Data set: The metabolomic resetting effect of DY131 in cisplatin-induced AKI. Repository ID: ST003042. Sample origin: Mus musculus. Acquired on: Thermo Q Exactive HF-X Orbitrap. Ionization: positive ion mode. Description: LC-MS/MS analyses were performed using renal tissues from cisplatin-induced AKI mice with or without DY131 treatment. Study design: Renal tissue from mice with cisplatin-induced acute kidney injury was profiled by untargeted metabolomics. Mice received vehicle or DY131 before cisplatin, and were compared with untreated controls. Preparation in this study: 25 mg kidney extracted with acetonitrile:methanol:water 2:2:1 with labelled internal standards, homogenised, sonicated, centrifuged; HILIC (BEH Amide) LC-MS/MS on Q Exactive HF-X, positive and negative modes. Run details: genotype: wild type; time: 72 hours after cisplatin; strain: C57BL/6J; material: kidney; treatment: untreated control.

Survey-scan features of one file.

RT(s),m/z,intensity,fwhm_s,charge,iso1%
57,330.3,1.9e5,4,-,-
57,142.1,9.7e4,16,-,-
58,157.1,2.7e5,5,-,-
58,89.1,2.6e5,5,-,-
58,219.1,1.4e5,4,-,-
58,98.1,8.3e4,15,-,-
60,599.5,2.4e5,11,-,-
60,878.6,2.0e5,16,-,-
61,864.6,2.9e5,14,-,-
61,777.6,2.6e5,5,-,-
61,575.5,2.6e5,4,-,-
61,105.1,2.0e5,5,-,-
62,858.6,2.9e5,5,-,-
62,742.5,2.5e5,24,-,-
62,140.1,2.1e5,14,-,-
65,100.1,1.9e5,10,-,-
66,137.0,9.0e4,11,-,-
67,83.1,2.7e5,32,-,-
67,140.1,2.0e5,7,-,-
67,155.1,1.3e5,7,-,-
68,773.5,3.2e5,34,-,-
68,751.5,2.2e5,54,-,-
68,81.0,7.1e4,4,-,-
69,157.1,2.1e5,8,-,-
71,649.5,8.1e4,5,-,-
71,82.0,6.9e4,7,-,-
73,838.6,2.1e5,34,-,-
73,698.6,1.1e5,5,-,-
73,181.0,6.1e4,10,-,-
77,97.0,2.6e5,36,-,-
78,191.1,1.0e5,6,-,-
78,199.1,8.6e4,14,-,-
78,94.1,8.3e4,10,-,-
78,707.5,5.5e4,6,-,-
79,132.1,1.4e5,21,-,-
79,90.1,1.2e5,16,-,-
79,178.1,9.6e4,17,-,-
79,84.1,8.1e4,14,-,-
79,212.2,7.7e4,9,-,-
79,752.6,2.8e5,61,-,-
